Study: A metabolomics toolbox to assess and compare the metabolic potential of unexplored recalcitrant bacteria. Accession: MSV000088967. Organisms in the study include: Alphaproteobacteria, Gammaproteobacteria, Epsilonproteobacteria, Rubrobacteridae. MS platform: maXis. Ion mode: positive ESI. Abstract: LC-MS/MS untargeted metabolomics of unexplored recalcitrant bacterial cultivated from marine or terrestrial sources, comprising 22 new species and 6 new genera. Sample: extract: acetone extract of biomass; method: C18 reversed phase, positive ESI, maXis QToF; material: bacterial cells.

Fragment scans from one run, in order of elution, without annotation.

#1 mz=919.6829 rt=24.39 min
Product m/z & Intensity \\
648.4593 & 1 \\
919.6847 & 100 \\

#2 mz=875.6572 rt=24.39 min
Product m/z & Intensity \\
226.9517 & 1 \\
875.6580 & 100 \\

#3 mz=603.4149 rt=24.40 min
Product m/z & Intensity \\
226.9514 & 1 \\
265.9633 & 1 \\
600.9175 & 1 \\
603.4154 & 100 \\

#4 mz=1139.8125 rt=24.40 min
Product m/z & Intensity \\
857.5577 & 4 \\
858.5613 & 2 \\
859.5735 & 5 \\
860.5765 & 2 \\
1139.8136 & 100 \\

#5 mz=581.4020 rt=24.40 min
Product m/z & Intensity \\
580.4235 & 4 \\
581.4028 & 100 \\

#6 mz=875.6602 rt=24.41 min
Product m/z & Intensity \\
226.9525 & 1 \\
362.9271 & 1 \\
809.6700 & 1 \\
875.6591 & 100 \\

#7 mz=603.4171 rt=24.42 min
Product m/z & Intensity \\
226.9509 & 1 \\
265.9638 & 1 \\
603.4161 & 100 \\

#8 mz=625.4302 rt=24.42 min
Product m/z & Intensity \\
590.4103 & 1 \\
590.9120 & 1 \\
625.4301 & 100 \\

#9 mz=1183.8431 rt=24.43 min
Product m/z & Intensity \\
901.5912 & 4 \\
902.5900 & 2 \\
903.6022 & 4 \\
904.6041 & 2 \\
1183.8414 & 100 \\

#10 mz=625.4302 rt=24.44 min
Product m/z & Intensity \\
307.2643 & 1 \\
622.9330 & 1 \\
625.4304 & 100 \\

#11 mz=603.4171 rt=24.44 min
Product m/z & Intensity \\
226.9528 & 1 \\
265.9638 & 1 \\
603.4177 & 100 \\

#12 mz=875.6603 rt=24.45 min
Product m/z & Intensity \\
90.9772 & 1 \\
226.9514 & 1 \\
362.9281 & 1 \\
875.6593 & 100 \\

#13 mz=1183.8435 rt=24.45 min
Product m/z & Intensity \\
901.5879 & 6 \\
902.5869 & 2 \\
903.6006 & 4 \\
904.6061 & 3 \\
1183.8427 & 100 \\

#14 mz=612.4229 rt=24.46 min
Product m/z & Intensity \\
611.5177 & 2 \\
612.4218 & 100 \\

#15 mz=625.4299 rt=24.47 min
Product m/z & Intensity \\
307.2645 & 1 \\
309.2795 & 1 \\
625.4294 & 100 \\

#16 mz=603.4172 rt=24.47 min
Product m/z & Intensity \\
226.9511 & 1 \\
265.9624 & 1 \\
603.4167 & 100 \\

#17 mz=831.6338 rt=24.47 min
Product m/z & Intensity \\
226.9528 & 3 \\
625.4337 & 2 \\
831.6331 & 100 \\

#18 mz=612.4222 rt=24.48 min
Product m/z & Intensity \\
283.2628 & 1 \\
612.4213 & 100 \\

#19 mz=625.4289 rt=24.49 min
Product m/z & Intensity \\
307.2644 & 1 \\
309.2794 & 1 \\
625.4296 & 100 \\

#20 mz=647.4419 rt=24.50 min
Product m/z & Intensity \\
309.2794 & 2 \\
612.4230 & 1 \\
612.9216 & 1 \\
613.4249 & 1 \\
647.4426 & 100 \\

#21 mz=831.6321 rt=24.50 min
Product m/z & Intensity \\
226.9529 & 2 \\
625.4327 & 2 \\
625.9332 & 2 \\
831.6336 & 100 \\

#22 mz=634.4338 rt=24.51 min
Product m/z & Intensity \\
90.9774 & 3 \\
226.9518 & 8 \\
281.2484 & 2 \\
362.9267 & 3 \\
603.4160 & 3 \\
603.9167 & 2 \\
634.4349 & 100 \\

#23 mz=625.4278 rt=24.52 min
Product m/z & Intensity \\
307.2629 & 1 \\
309.2791 & 1 \\
625.4288 & 100 \\

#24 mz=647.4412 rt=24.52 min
Product m/z & Intensity \\
307.2643 & 1 \\
308.2670 & 1 \\
309.2798 & 2 \\
310.2827 & 1 \\
647.4418 & 100 \\

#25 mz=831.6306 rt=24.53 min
Product m/z & Intensity \\
90.9769 & 2 \\
226.9518 & 3 \\
831.6315 & 100 \\

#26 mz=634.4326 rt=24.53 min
Product m/z & Intensity \\
90.9770 & 3 \\
226.9514 & 6 \\
309.2791 & 1 \\
362.9279 & 1 \\
603.4167 & 2 \\
634.4343 & 100 \\

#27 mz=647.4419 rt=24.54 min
Product m/z & Intensity \\
307.2638 & 2 \\
309.2791 & 2 \\
310.2828 & 1 \\
647.4414 & 100 \\

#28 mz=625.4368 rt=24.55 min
Product m/z & Intensity \\
309.2797 & 1 \\
625.4276 & 100 \\

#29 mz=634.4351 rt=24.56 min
Product m/z & Intensity \\
90.9759 & 2 \\
226.9510 & 5 \\
283.2626 & 1 \\
309.2796 & 1 \\
362.9267 & 2 \\
603.4174 & 1 \\
634.4330 & 100 \\

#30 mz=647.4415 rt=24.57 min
Product m/z & Intensity \\
307.2637 & 2 \\
309.2794 & 2 \\
310.2817 & 1 \\
647.4422 & 100 \\

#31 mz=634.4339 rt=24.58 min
Product m/z & Intensity \\
90.9769 & 2 \\
226.9512 & 4 \\
283.2639 & 2 \\
307.2649 & 1 \\
309.2783 & 1 \\
362.9283 & 1 \\
634.4340 & 100 \\

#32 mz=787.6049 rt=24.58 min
Product m/z & Intensity \\
647.4420 & 3 \\
649.4604 & 3 \\
787.6054 & 100 \\

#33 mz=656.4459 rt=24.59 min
Product m/z & Intensity \\
281.2477 & 2 \\
309.2803 & 2 \\
625.4272 & 8 \\
625.9291 & 4 \\
656.4462 & 100 \\

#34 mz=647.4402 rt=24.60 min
Product m/z & Intensity \\
307.2640 & 2 \\
308.2670 & 1 \\
309.2789 & 3 \\
310.2833 & 1 \\
647.4420 & 100 \\

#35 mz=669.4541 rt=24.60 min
Product m/z & Intensity \\
307.2639 & 2 \\
309.2796 & 2 \\
634.4329 & 4 \\
634.9368 & 2 \\
635.4369 & 1 \\
669.4550 & 100 \\

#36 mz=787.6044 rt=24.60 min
Product m/z & Intensity \\
649.4648 & 3 \\
787.6052 & 100 \\

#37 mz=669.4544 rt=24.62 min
Product m/z & Intensity \\
307.2635 & 2 \\
308.2678 & 1 \\
309.2782 & 3 \\
310.2841 & 1 \\
634.4340 & 1 \\
634.9318 & 1 \\
667.5495 & 1 \\
669.4547 & 100 \\

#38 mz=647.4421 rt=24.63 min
Product m/z & Intensity \\
307.2638 & 2 \\
309.2789 & 2 \\
310.2822 & 1 \\
647.4418 & 100 \\

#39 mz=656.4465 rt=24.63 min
Product m/z & Intensity \\
281.2460 & 1 \\
309.2798 & 1 \\
625.4267 & 3 \\
625.9300 & 2 \\
656.4458 & 100 \\

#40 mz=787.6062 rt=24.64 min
Product m/z & Intensity \\
309.2774 & 2 \\
649.4630 & 4 \\
787.6054 & 100 \\

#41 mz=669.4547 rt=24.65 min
Product m/z & Intensity \\
307.2631 & 2 \\
308.2663 & 1 \\
309.2793 & 3 \\
310.2826 & 1 \\
667.5476 & 1 \\
669.4547 & 100 \\

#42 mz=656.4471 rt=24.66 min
Product m/z & Intensity \\
283.2621 & 2 \\
307.2646 & 1 \\
309.2803 & 1 \\
589.4813 & 1 \\
625.4290 & 2 \\
656.4470 & 100 \\

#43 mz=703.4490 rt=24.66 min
Product m/z & Intensity \\
90.9770 & 3 \\
226.9520 & 8 \\
362.9263 & 3 \\
634.4376 & 3 \\
669.4547 & 100 \\
669.9567 & 74 \\
670.4578 & 35 \\
670.9573 & 11 \\
671.4611 & 4 \\
701.4797 & 6 \\
701.5785 & 3 \\

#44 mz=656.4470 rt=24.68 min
Product m/z & Intensity \\
81.0702 & 1 \\
283.2632 & 2 \\
307.2624 & 2 \\
309.2771 & 1 \\
625.4244 & 1 \\
656.4457 & 100 \\

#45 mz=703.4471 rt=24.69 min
Product m/z & Intensity \\
90.9763 & 2 \\
226.9504 & 6 \\
362.9276 & 4 \\
634.4427 & 2 \\
669.4535 & 100 \\
669.9551 & 82 \\
670.4573 & 32 \\
670.9579 & 10 \\
671.4628 & 3 \\
701.4732 & 4 \\
701.5753 & 3 \\

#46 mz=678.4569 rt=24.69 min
Product m/z & Intensity \\
281.2472 & 4 \\
309.2789 & 4 \\
647.4400 & 11 \\
647.9453 & 6 \\
678.4580 & 100 \\

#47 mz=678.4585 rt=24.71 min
Product m/z & Intensity \\
281.2458 & 2 \\
309.2783 & 3 \\
647.4399 & 8 \\
647.9399 & 4 \\
678.4581 & 100 \\

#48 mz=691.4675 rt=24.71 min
Product m/z & Intensity \\
307.2650 & 2 \\
309.2789 & 3 \\
648.4579 & 1 \\
656.4453 & 5 \\
656.9484 & 3 \\
657.4500 & 1 \\
691.4664 & 100 \\

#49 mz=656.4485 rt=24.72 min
Product m/z & Intensity \\
283.2634 & 2 \\
307.2647 & 2 \\
656.4462 & 100 \\

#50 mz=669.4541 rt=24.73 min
Product m/z & Intensity \\
81.0700 & 1 \\
307.2644 & 3 \\
308.2674 & 1 \\
309.2796 & 4 \\
310.2829 & 1 \\
667.5489 & 1 \\
669.4554 & 100 \\

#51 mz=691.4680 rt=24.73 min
Product m/z & Intensity \\
307.2643 & 2 \\
308.2673 & 1 \\
309.2799 & 3 \\
310.2821 & 1 \\
656.4484 & 2 \\
656.9521 & 1 \\
691.4685 & 100 \\

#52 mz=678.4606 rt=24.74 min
Product m/z & Intensity \\
281.2477 & 2 \\
309.2798 & 3 \\
647.4422 & 5 \\
647.9437 & 3 \\
678.4598 & 100 \\

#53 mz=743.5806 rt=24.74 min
Product m/z & Intensity \\
226.9525 & 4 \\
265.9631 & 3 \\
741.5273 & 3 \\
743.5798 & 100 \\

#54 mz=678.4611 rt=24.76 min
Product m/z & Intensity \\
281.2473 & 2 \\
283.2632 & 2 \\
309.2791 & 2 \\
647.4431 & 3 \\
647.9460 & 2 \\
675.9877 & 2 \\
678.4610 & 100 \\

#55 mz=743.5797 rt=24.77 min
Product m/z & Intensity \\
226.9517 & 3 \\
691.4680 & 7 \\
691.9714 & 5 \\
741.5294 & 3 \\
743.5798 & 100 \\

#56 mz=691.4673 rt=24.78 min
Product m/z & Intensity \\
95.0858 & 1 \\
307.2635 & 4 \\
308.2666 & 1 \\
309.2791 & 5 \\
310.2830 & 1 \\
691.4678 & 100 \\

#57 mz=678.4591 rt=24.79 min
Product m/z & Intensity \\
281.2467 & 1 \\
283.2633 & 3 \\
309.2785 & 2 \\
647.4426 & 2 \\
676.4861 & 2 \\
678.4598 & 100 \\

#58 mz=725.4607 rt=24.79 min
Product m/z & Intensity \\
691.4674 & 100 \\
691.9695 & 69 \\
692.4713 & 27 \\
692.9700 & 9 \\
723.4937 & 6 \\

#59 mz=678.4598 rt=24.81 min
Product m/z & Intensity \\
283.2632 & 2 \\
307.2647 & 2 \\
309.2790 & 1 \\
675.9841 & 2 \\
678.4586 & 100 \\

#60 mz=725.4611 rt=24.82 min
Product m/z & Intensity \\
691.4663 & 100 \\
691.9683 & 81 \\
692.4700 & 36 \\
692.9740 & 11 \\
693.4766 & 3 \\
723.4901 & 9 \\

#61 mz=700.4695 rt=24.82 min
Product m/z & Intensity \\
90.9763 & 3 \\
226.9510 & 4 \\
281.2477 & 4 \\
309.2799 & 3 \\
669.4526 & 15 \\
669.9558 & 5 \\
697.9979 & 5 \\
700.4708 & 100 \\

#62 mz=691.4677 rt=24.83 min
Product m/z & Intensity \\
95.0859 & 1 \\
307.2646 & 4 \\
308.2684 & 1 \\
309.2794 & 5 \\
310.2828 & 1 \\
691.4680 & 100 \\

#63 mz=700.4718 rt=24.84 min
Product m/z & Intensity \\
226.9519 & 3 \\
281.2469 & 3 \\
309.2797 & 4 \\
669.4546 & 9 \\
669.9577 & 4 \\
698.4993 & 2 \\
700.4720 & 100 \\

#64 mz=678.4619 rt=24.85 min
Product m/z & Intensity \\
283.2639 & 2 \\
284.2671 & 1 \\
307.2635 & 3 \\
676.4904 & 1 \\
678.4590 & 100 \\

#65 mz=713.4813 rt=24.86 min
Product m/z & Intensity \\
307.2647 & 3 \\
309.2790 & 5 \\
648.4603 & 11 \\
649.4616 & 2 \\
678.4577 & 3 \\
678.9600 & 3 \\
679.4631 & 2 \\
713.4811 & 100 \\

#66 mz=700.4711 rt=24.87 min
Product m/z & Intensity \\
226.9528 & 3 \\
281.2464 & 2 \\
309.2788 & 4 \\
669.4553 & 5 \\
669.9551 & 3 \\
698.4990 & 2 \\
700.4730 & 100 \\

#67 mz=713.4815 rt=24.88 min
Product m/z & Intensity \\
67.0542 & 1 \\
307.2639 & 2 \\
308.2673 & 1 \\
309.2794 & 3 \\
310.2827 & 1 \\
648.4603 & 5 \\
649.4611 & 1 \\
678.4607 & 1 \\
678.9635 & 1 \\
713.4812 & 100 \\

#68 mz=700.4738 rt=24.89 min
Product m/z & Intensity \\
226.9526 & 2 \\
281.2473 & 3 \\
309.2790 & 3 \\
362.9261 & 2 \\
669.4526 & 5 \\
669.9561 & 3 \\
700.4728 & 100 \\

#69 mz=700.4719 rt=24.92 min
Product m/z & Intensity \\
90.9774 & 2 \\
283.2624 & 2 \\
362.9244 & 2 \\
669.4551 & 3 \\
700.4721 & 100 \\

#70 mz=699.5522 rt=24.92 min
Product m/z & Intensity \\
226.9518 & 12 \\
283.2621 & 14 \\
309.2785 & 8 \\
697.4984 & 14 \\
698.0002 & 10 \\
699.5528 & 100 \\

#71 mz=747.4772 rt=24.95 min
Product m/z & Intensity \\
713.4820 & 100 \\
713.9833 & 85 \\
714.4844 & 36 \\
714.9908 & 14 \\
745.5065 & 9 \\

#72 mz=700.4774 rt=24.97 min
Product m/z & Intensity \\
226.9522 & 3 \\
283.2646 & 4 \\
307.2628 & 4 \\
362.9273 & 2 \\
634.4447 & 2 \\
698.0001 & 2 \\
698.4987 & 2 \\
700.4736 & 100 \\

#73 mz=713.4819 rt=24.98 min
Product m/z & Intensity \\
81.0695 & 1 \\
307.2640 & 4 \\
308.2670 & 1 \\
309.2797 & 6 \\
310.2827 & 1 \\
648.4614 & 2 \\
713.4813 & 100 \\

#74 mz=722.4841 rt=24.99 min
Product m/z & Intensity \\
309.2779 & 6 \\
691.4696 & 9 \\
691.9728 & 9 \\
722.4836 & 100 \\

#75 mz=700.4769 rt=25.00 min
Product m/z & Intensity \\
90.9771 & 2 \\
226.9513 & 4 \\
283.2639 & 2 \\
307.2630 & 3 \\
362.9270 & 2 \\
698.4925 & 2 \\
700.4724 & 100 \\

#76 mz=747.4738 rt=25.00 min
Product m/z & Intensity \\
713.4813 & 100 \\
713.9823 & 80 \\
714.4836 & 31 \\
714.9833 & 15 \\
715.4811 & 4 \\
745.5065 & 5 \\
745.5878 & 6 \\

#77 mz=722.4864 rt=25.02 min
Product m/z & Intensity \\
281.2471 & 4 \\
691.4669 & 7 \\
691.9701 & 6 \\
722.4868 & 100 \\

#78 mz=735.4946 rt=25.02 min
Product m/z & Intensity \\
309.2775 & 4 \\
700.4734 & 11 \\
700.9771 & 6 \\
701.4770 & 4 \\
735.4941 & 100 \\

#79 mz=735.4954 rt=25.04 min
Product m/z & Intensity \\
307.2650 & 3 \\
309.2804 & 4 \\
700.4752 & 3 \\
700.9718 & 3 \\
701.4766 & 2 \\
735.4940 & 100 \\

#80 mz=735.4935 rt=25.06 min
Product m/z & Intensity \\
307.2632 & 3 \\
309.2780 & 5 \\
310.2827 & 1 \\
700.4721 & 1 \\
733.5153 & 1 \\
735.4940 & 100 \\

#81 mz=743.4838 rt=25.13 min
Product m/z & Intensity \\
265.9630 & 5 \\
713.4836 & 6 \\
743.4842 & 100 \\

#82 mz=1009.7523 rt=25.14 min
Product m/z & Intensity \\
727.4984 & 2 \\
1009.7518 & 100 \\

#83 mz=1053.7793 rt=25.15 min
Product m/z & Intensity \\
648.4592 & 2 \\
771.5224 & 4 \\
1053.7771 & 100 \\

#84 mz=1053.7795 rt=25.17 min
Product m/z & Intensity \\
489.2678 & 1 \\
648.4611 & 1 \\
771.5231 & 4 \\
772.5248 & 2 \\
843.5468 & 1 \\
1053.7800 & 100 \\

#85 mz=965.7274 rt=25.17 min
Product m/z & Intensity \\
683.4717 & 1 \\
965.7269 & 100 \\

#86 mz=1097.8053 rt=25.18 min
Product m/z & Intensity \\
815.5487 & 5 \\
1097.8047 & 100 \\

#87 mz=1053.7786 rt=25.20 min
Product m/z & Intensity \\
309.2780 & 1 \\
771.5239 & 4 \\
772.5270 & 2 \\
773.5288 & 1 \\
843.5427 & 1 \\
844.5478 & 1 \\
857.5586 & 1 \\
1053.7793 & 100 \\

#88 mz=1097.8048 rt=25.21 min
Product m/z & Intensity \\
815.5496 & 6 \\
816.5502 & 3 \\
887.5717 & 1 \\
888.5770 & 1 \\
1097.8046 & 100 \\

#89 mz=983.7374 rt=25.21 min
Product m/z & Intensity \\
981.7025 & 5 \\
983.7369 & 100 \\

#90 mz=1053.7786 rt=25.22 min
Product m/z & Intensity \\
309.2779 & 1 \\
771.5228 & 4 \\
772.5272 & 2 \\
843.5444 & 1 \\
844.5482 & 1 \\
857.5577 & 1 \\
1053.7792 & 100 \\

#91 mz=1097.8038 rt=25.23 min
Product m/z & Intensity \\
815.5490 & 5 \\
816.5483 & 3 \\
817.5533 & 1 \\
887.5688 & 2 \\
888.5721 & 1 \\
901.5869 & 1 \\
1097.8036 & 100 \\
